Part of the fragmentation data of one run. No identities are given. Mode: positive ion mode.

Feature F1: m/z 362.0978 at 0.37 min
279.0399/58, 261.0239/107, 243.0173/48, 237.0313/72, 231.0814/42,
219.0169/54, 209.0460/51, 207.0177/49, 203.0532/999, 201.0093/70,
200.0463/71, 191.0389/132, 189.0059/53, 185.0424/251, 185.0137/49,
177.0096/83, 170.9943/65, 170.0344/71, 161.0286/43, 152.0222/66,
146.0254/42, 145.0472/168, 128.0190/45, 127.0378/320, 115.0381/47,
109.0265/58, 101.0213/38, 97.0273/79, 85.0283/77

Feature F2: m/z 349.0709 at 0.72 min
205.0616/74, 205.0305/157, 203.0476/66, 186.0459/102, 185.0414/999,
181.0294/40, 177.0327/138, 177.0044/46, 175.0159/39, 161.0404/44,
161.0021/37, 152.9980/38, 151.0556/110, 149.0022/199

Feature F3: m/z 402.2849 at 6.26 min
402.2866/70, 288.2021/23, 287.2045/187, 286.2029/999, 230.1397/129,
174.0749/29, 173.1304/23, 172.1352/90

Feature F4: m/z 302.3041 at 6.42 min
302.3067/999, 285.2968/32, 284.2940/170, 258.2814/31, 106.0849/103,
102.0898/56

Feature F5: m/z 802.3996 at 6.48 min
802.4094/63, 767.3880/46, 622.3427/53, 604.3229/105, 587.3143/49,
586.3297/125, 558.3071/45, 557.3072/388, 557.2155/44, 556.3018/999,
540.3052/56, 539.2946/65, 538.2951/187, 478.2941/46, 368.1581/45,
338.2774/141, 337.2733/918, 294.0711/73, 220.0348/80, 206.1028/80,
188.0893/86, 184.0724/49, 152.0711/154, 140.0692/65, 122.0586/44

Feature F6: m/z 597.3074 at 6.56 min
339.2857/34, 338.2771/305, 337.2739/999, 263.2394/68, 261.0377/45,
173.0204/88, 163.0599/25, 156.0153/22, 155.0096/102, 123.1137/23,
121.1007/27, 109.1005/35, 98.9841/47, 95.0833/24

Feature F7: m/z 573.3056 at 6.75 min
335.0746/36, 315.2772/37, 314.2769/163, 313.2740/999, 261.0346/31,
239.2354/34, 155.0092/126, 109.0269/25, 98.9833/32

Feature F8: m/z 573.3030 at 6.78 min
335.0746/33, 315.2825/32, 314.2790/112, 313.2737/999, 239.2332/22,
173.0217/33, 155.0108/106, 98.9819/27

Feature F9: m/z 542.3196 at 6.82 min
542.3227/165, 502.3283/26, 485.2580/55, 484.2504/268, 483.2484/999,
473.1978/23, 338.2791/31, 337.2751/91, 184.0704/23, 146.9805/150,
104.1066/200, 86.0960/31

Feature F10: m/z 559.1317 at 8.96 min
559.1332/999, 357.0653/128, 355.0695/46, 301.0545/69, 299.0579/49,
227.0414/86, 225.0635/44, 225.0387/48, 223.0651/56

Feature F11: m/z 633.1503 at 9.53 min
633.1502/999, 432.0771/30, 373.0993/51, 372.1071/28, 371.1096/24,
361.0272/30, 360.0264/25, 359.0342/29, 358.0681/54, 357.0687/205,
356.0692/116, 355.0721/75, 301.0625/55, 300.0639/60, 299.0610/74,
287.0008/47, 286.0076/39, 285.0065/52, 227.0397/25, 225.0610/42,
225.0441/41, 224.0639/38, 223.0650/124, 167.0547/40

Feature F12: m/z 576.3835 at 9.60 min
576.3849/999

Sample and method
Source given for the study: food metagenome
Instrument: maXis
Preparation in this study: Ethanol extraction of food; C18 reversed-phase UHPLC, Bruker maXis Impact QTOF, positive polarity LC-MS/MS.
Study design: Untargeted LC-MS/MS metabolomics of commercial candy and confectionery products from the Global FoodOmics project. Each food item is extracted with ethanol and compared across product types; blanks and a standard mix are included.
Material: Candy_NFS
Extract: ethanol
Method: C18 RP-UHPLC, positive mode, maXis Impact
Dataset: GFOP - Food - Plate23 candy complex
Keywords: Global FoodOmics, GFOP, food, candy, complex foods, metabolome
